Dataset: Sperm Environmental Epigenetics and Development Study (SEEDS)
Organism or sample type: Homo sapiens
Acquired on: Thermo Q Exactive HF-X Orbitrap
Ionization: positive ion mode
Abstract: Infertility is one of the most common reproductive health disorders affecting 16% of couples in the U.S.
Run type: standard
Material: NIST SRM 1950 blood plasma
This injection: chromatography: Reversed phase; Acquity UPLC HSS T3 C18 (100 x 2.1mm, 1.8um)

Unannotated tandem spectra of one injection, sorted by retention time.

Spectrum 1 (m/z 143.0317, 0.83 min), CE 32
M/Z,Int.
143.0340,999
69.0334,24
125.0236,18
84.9591,11
92.9008,11
128.9867,11
97.0757,11

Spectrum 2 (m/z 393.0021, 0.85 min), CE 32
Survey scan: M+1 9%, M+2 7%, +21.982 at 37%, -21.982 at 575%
M/Z,Int.
358.9956,999
315.0071,848
333.0152,262
289.0286,172
149.0232,115
271.0188,113
263.0539,102
163.9810,82
150.0255,63
360.3393,55
245.0346,52
220.1407,52

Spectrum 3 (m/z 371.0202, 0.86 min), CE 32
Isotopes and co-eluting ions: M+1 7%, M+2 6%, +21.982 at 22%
M/Z,Int.
311.0356,999
355.0248,756
337.0146,755
293.0245,631
267.0455,380
141.9981,315
195.0245,280
116.9665,255
249.0352,242
199.0557,197
80.9452,171
153.9979,145
98.9559,124
183.0231,123
156.0141,108
139.9834,106
371.0156,81
207.0256,61

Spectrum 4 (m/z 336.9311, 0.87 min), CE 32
M/Z,Int.
311.0357,999
141.9980,755
267.0468,710
293.0231,573
195.0249,568
116.9663,527
336.9341,505
249.0340,436
218.8680,395
199.0558,370
80.9447,346
153.9986,344
183.0242,309
156.0137,255
139.9822,235
98.9554,202
202.8739,196
220.8842,126

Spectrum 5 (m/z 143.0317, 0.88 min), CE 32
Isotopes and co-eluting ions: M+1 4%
M/Z,Int.
143.0340,999
69.0338,21
125.0246,18
129.9865,15
113.8749,14

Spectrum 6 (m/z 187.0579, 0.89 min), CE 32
M/Z,Int.
172.9923,999
187.0557,459
144.9974,309
116.9662,277
80.9452,271
159.9849,239
154.9818,235
130.9817,154
144.9610,154
168.9250,135
131.9540,132
98.9554,93
172.9435,87
146.9765,58
154.9342,56
126.9515,42
136.9222,41
168.9547,33

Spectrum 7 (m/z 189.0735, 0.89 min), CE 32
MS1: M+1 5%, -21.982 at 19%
M/Z,Int.
189.0735,999
90.9476,75
170.9897,39
174.9885,31
116.9639,30
118.9427,30
72.9372,29
102.0546,24
170.9149,22
70.9578,21
84.9598,17
136.9543,14
174.9371,13
100.9674,12
108.9582,10
74.9529,9
134.9742,9
146.9960,8

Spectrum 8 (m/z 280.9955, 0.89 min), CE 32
M/Z,Int.
174.9691,999
266.9977,853
265.0201,564
73.0469,399
132.9578,196
234.9879,155
248.9873,144
198.9685,129
220.9728,128
266.9281,118
91.0574,110
186.9691,104
160.9539,103
202.9633,103
262.9829,86
280.9924,84
225.0404,75
144.9583,72

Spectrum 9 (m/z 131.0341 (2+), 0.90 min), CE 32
M/Z,Int.
84.9598,999
102.9688,216
88.9523,110
70.9418,93
54.9472,93
116.9475,79
55.9347,77
86.0963,62
72.9372,59
72.9572,57
116.9662,45
120.9795,45
105.9343,42
88.0756,40
134.9583,37
90.9478,37
86.9367,36
99.9352,36

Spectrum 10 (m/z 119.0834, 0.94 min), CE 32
M/Z,Int.
73.0844,999
72.0808,322
56.0578,69
74.9529,65
56.9424,60
72.9374,40
100.9325,28
55.0547,28

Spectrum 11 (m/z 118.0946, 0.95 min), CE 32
M/Z,Int.
72.0808,999
55.0546,91

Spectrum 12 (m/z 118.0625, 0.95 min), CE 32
M/Z,Int.
72.0809,999
55.0546,76

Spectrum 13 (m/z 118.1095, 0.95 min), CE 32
M/Z,Int.
72.0809,999
55.0546,84
73.0845,22

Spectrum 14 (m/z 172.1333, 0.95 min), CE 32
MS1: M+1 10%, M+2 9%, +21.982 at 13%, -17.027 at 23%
M/Z,Int.
172.1332,999
159.0134,154
80.9452,56
116.9661,51
158.0174,45
130.9817,36
159.9846,31
144.9971,24
131.9533,21
98.9562,19
154.9811,17
144.9610,16
79.9489,15
115.9697,14
146.9757,10
154.9341,10
156.9974,10
112.9709,9

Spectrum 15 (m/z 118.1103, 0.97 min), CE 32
M/Z,Int.
72.0809,999
55.0545,89

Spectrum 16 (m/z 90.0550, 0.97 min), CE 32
M/Z,Int.
72.0809,999
72.9373,571
71.9295,110
70.0653,45
90.0553,35
71.9520,29

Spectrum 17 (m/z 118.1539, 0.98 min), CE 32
M/Z,Int.
72.0809,999
55.0546,81
73.0844,30
100.1124,28

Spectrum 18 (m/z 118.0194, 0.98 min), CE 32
M/Z,Int.
72.0809,999
55.0546,79
100.1122,27

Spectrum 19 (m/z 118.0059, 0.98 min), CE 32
M/Z,Int.
72.0809,999
55.0546,76
100.1121,28

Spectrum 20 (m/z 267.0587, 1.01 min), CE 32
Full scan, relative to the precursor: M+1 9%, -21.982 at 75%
M/Z,Int.
267.0586,999
267.1916,7

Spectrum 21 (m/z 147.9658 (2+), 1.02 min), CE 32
M/Z,Int.
74.0237,999
130.0868,80
103.9393,73
117.5631,63
113.4198,54
282.9565,50
50.2859,47
119.5114,42

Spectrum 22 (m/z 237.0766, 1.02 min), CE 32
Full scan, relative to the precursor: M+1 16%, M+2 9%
M/Z,Int.
224.0646,999
207.9809,250
205.9631,229
223.9753,229
208.0704,221
84.9589,204
135.9451,188
84.0090,155

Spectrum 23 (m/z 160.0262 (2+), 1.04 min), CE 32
M/Z,Int.
131.9801,999
84.9597,991
155.0448,927
145.9963,856
98.9742,691
102.9483,673
101.0596,612
132.9558,523
177.9568,500
117.9663,485
132.0641,458
145.9649,428
151.0219,404
116.9649,398
87.0432,379
130.9800,347
157.9962,320
115.0082,306

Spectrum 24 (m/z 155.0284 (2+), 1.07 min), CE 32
M/Z,Int.
83.0072,999
165.0071,715
119.0179,525
146.9966,504
92.0125,478
201.0071,470
110.0125,470
128.9860,460
100.9912,351
55.0182,268
110.9755,242
219.0177,211
74.0019,181
96.0151,169
56.9651,149
191.0226,135
173.0121,112
183.0182,110

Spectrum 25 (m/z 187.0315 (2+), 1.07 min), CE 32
M/Z,Int.
114.9684,999
169.0079,981
132.9788,959
172.9928,627
158.9954,561
133.0075,500
140.9863,430
116.9652,215
144.9973,154
158.9089,140
130.9818,139
160.9164,131
80.9450,129
168.9792,120
160.0266,111
110.9756,106
114.9969,103
159.0228,102

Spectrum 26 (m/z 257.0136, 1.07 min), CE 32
M/Z,Int.
156.9977,999
184.9919,757
203.0031,681
130.9820,326
184.9514,119
112.9711,67
140.0689,36

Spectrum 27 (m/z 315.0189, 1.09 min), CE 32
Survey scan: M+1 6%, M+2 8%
M/Z,Int.
170.9767,999
242.9978,632
215.0030,493
188.9873,401
142.9819,287
168.9976,84
135.0026,60

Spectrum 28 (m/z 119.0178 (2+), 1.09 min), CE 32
M/Z,Int.
110.9754,999
128.9859,759
83.0071,734
56.9426,483
92.0124,435
101.1154,411
74.9529,384
72.9371,378
90.9482,325
146.9960,306
56.9648,296
55.0179,284
73.0844,265
100.9911,260
74.0018,209
100.9323,200
165.0072,138
91.0541,115

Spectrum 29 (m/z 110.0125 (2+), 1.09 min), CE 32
M/Z,Int.
56.9650,999
128.9868,973
146.9969,468
82.0650,464
100.9910,397
55.0185,371
83.0072,346
165.0086,206
62.3546,179

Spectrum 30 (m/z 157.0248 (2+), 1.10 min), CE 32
M/Z,Int.
130.9820,999
85.0036,118
116.9664,117
169.0001,103
121.0141,99
112.9713,78
150.9892,68
94.0091,68
205.0000,65
132.9793,61
112.0095,61
128.9861,51
55.0182,48
114.9698,43
104.9836,43
131.0188,40
223.0110,31
98.9552,25

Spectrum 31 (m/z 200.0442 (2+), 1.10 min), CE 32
M/Z,Int.
119.0178,999
145.9987,538
110.0123,502
144.9973,200
172.0151,197
132.0254,195
128.0229,192
182.0750,173
146.9965,151
128.9866,138
83.0075,119
165.0075,108
219.0188,106
191.0239,106
155.0300,92
110.9754,91
119.5202,88
146.0238,85

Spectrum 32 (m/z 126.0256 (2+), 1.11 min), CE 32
M/Z,Int.
108.0444,999
80.0496,327
98.0600,221
84.0443,183
89.9403,149
109.0279,140
82.0652,132
107.9507,100
113.0192,86
126.0240,80
81.0338,80
99.0442,77
81.0447,73
128.9861,72
92.0121,68
55.0183,66
130.9830,65
70.0650,62

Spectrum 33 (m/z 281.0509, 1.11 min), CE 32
M/Z,Int.
188.9846,999
116.9634,832
281.0500,696
160.9894,508
266.9995,431
265.0203,320
234.9895,310
206.9939,297
73.0469,184
162.9694,183
134.9737,174
174.9686,159
144.9583,139
178.9944,81
91.0571,70
263.1312,59
180.9760,57
140.0671,56

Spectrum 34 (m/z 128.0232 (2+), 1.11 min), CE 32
M/Z,Int.
82.0651,999
100.0759,208
57.0452,189
56.9651,93
110.0601,83
86.0604,77
84.9599,57
51.9405,50
84.0811,48
55.0545,45
96.9374,37
106.9324,36

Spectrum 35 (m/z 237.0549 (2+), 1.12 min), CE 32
M/Z,Int.
191.0236,999
146.9972,513
165.0078,492
100.9911,447
128.9860,443
190.9854,378
173.0122,365
118.9638,336
219.0187,238
146.9592,160
164.9711,159
162.9907,149
208.9953,129
223.0647,117
209.0343,117
218.9788,101
145.0172,96
56.9651,91

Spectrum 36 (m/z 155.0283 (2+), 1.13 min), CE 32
M/Z,Int.
83.0071,999
128.9862,842
146.9968,682
201.0063,608
119.0176,606
110.0126,440
110.9760,397
74.0017,395
100.9919,371
165.0075,283
55.0183,267
92.0124,230
219.0188,179
173.0122,175
56.9652,140
96.0152,115
89.0068,104
101.0060,101

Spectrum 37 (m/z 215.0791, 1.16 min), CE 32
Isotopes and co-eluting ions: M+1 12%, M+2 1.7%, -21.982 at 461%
M/Z,Int.
215.0810,999
158.9767,146
143.0013,132
196.9235,109
184.9119,95
168.0258,78
172.9922,62

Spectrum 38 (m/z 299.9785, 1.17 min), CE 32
M/Z,Int.
282.0516,999
284.0327,581
285.9615,400
267.9516,352
266.0202,246
227.9574,161
237.9395,153
268.0060,118
286.0258,101
184.9514,95
281.9784,94
90.9470,86
73.0468,85
114.9345,80
245.9668,71
241.9740,71
174.9683,68
224.9939,63

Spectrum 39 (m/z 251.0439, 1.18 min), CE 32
M/Z,Int.
84.9596,999
187.0260,693
205.0359,476
98.9838,375
161.0136,375
116.0209,300
143.9445,291
56.9793,290
64.9450,264

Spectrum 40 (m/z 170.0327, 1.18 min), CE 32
M/Z,Int.
142.0435,999
153.0120,501
127.0331,236
141.0406,219
126.0306,73
152.0087,51
99.0378,45
98.0346,45

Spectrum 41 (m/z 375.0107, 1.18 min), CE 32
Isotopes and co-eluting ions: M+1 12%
M/Z,Int.
243.0036,999
375.0109,780
224.9931,756
332.0051,590
350.0157,572
206.9796,231
261.0141,231
181.9877,173
307.0095,164
199.0137,88
163.9769,88
288.9995,59
199.9986,54
191.0171,54
169.0347,47
322.0217,44
323.0058,42
368.0302,42

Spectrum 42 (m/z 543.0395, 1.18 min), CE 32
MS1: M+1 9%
M/Z,Int.
375.0109,999
243.0036,392
393.0216,322
224.9933,317
332.0051,311
350.0154,287
206.9820,118
261.0136,85
307.0100,67
181.9865,41
288.9987,41
199.0133,41
376.0006,34

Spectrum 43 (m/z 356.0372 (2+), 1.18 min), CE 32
M/Z,Int.
169.0355,999
375.0107,345
393.0194,113
243.0047,99
350.0163,87
332.0048,87
224.9940,78
141.0408,60
376.0143,44
170.0391,40
126.0307,33
206.9884,27
261.0146,22
152.0092,22

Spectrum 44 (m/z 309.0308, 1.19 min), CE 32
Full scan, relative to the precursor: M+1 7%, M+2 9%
M/Z,Int.
295.0155,999
277.0049,98
144.9974,73
252.0090,39
280.9984,32
218.8682,31
153.9980,25
258.8638,24
130.9822,22
158.9738,21
262.9891,21

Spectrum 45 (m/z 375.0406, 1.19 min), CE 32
M/Z,Int.
243.0038,999
224.9932,724
332.0052,593
350.0156,581
206.9794,247
261.0139,225
307.0092,177
181.9871,149
199.0143,87
163.9771,87
191.0182,67
288.9992,63
169.0350,58
325.0192,51
199.9986,51
323.0056,36
322.0203,35
368.0241,32

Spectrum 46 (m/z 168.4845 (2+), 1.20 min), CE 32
M/Z,Int.
141.0407,999
152.0093,403
126.0301,287
98.0345,89
141.0155,40
151.9837,29

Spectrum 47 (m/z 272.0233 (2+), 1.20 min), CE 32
M/Z,Int.
169.0354,999
244.0058,865
253.9925,464
225.9952,380
243.0042,356
84.9600,317
262.0226,265
375.0110,159
224.9950,151
290.0027,96
103.0758,90
207.9846,89
257.9632,86
350.0163,85
332.0068,82
261.0119,71
302.8192,70
141.0420,68

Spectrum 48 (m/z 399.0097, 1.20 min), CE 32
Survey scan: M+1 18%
M/Z,Int.
243.0037,999
224.9930,366
124.9911,302
261.0143,286
311.0311,254
379.0318,250
143.0020,225
373.0128,193
266.9912,180
381.0271,178
337.0081,166
206.9825,129
205.0009,125
397.0401,119
161.0119,116
285.0145,107
293.0214,105
186.9903,103

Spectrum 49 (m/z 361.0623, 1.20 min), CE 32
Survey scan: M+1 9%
M/Z,Int.
169.0356,999
141.0415,49
328.9449,34
342.9652,29
152.0091,28
217.1637,24
262.9476,23

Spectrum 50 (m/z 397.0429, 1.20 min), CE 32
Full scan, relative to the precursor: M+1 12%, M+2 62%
M/Z,Int.
397.0455,999
379.0333,203
87.9774,80
213.0015,75
228.9978,67
185.9890,42
361.0323,39
380.0194,31
354.0299,28
302.7894,23

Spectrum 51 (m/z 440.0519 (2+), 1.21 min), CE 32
M/Z,Int.
169.0352,999
375.0067,475
393.0220,184
331.9997,165
187.1163,159
61.3280,124
140.6130,123

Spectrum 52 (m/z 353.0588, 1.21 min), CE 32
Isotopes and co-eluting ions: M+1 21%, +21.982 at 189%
M/Z,Int.
169.0360,999
280.9968,341
258.9796,112
107.2193,66
107.4549,62

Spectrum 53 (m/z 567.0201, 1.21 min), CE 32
M/Z,Int.
398.9983,999
243.0037,529
224.9936,299
373.0107,202
311.0306,185
143.0010,179
337.0108,163
381.0011,133
206.9854,128
269.0173,122
454.4727,107
101.0341,79

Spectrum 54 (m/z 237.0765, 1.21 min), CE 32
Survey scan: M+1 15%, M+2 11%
M/Z,Int.
224.0628,999
223.9773,230
88.0391,205
169.0356,197
208.0725,196
189.9705,177
130.0512,160

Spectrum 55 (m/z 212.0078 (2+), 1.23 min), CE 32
M/Z,Int.
156.9970,999
180.0001,954
147.9920,661
134.0048,658
135.0023,475
158.9959,436
144.0077,375
124.9987,314
248.9915,234
101.9966,228
111.0019,162
181.9174,161
189.0041,153
149.9887,150
157.4983,137
143.0095,136
170.9948,136
180.5002,103

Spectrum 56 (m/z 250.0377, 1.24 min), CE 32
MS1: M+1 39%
M/Z,Int.
186.0220,999
204.0340,390
140.0164,162
250.0378,158
232.0760,126
84.9591,97
231.9655,95
112.0230,87
128.0352,83
232.0274,76
158.0285,75

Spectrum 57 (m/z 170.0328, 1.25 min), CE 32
M/Z,Int.
142.0439,999
153.0121,384
138.0064,254
127.0331,239
141.0406,188
129.0027,135
126.0290,105
111.0029,97
101.9968,94
83.0068,83
92.0128,68
165.0075,68
124.0120,66
157.0186,64
128.9845,62
140.0044,58
134.0048,53
117.0034,52

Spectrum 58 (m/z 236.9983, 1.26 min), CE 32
M/Z,Int.
132.9873,999
223.0635,774
236.9991,668
222.9759,335
206.9813,284
204.9653,214
192.9626,209
218.9845,187
207.0695,177
103.0131,176
174.9534,163
73.0470,162
188.9692,127
147.0019,126
190.9921,112
176.9774,88
91.0572,80
90.9762,75

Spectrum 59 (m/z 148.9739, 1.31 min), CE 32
M/Z,Int.
121.0274,999
111.0233,668
84.9599,567
105.9351,542
106.9920,368
125.0025,319
123.9444,241
55.9345,184
97.0075,160
139.0183,156
78.9970,123
93.0127,118
90.9482,107
65.0387,96
71.9296,95
72.9368,82
102.9689,63
73.9448,51

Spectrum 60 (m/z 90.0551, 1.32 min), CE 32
M/Z,Int.
72.0809,999
72.9372,522
71.9295,95
70.0652,34
90.0555,26
71.9520,23
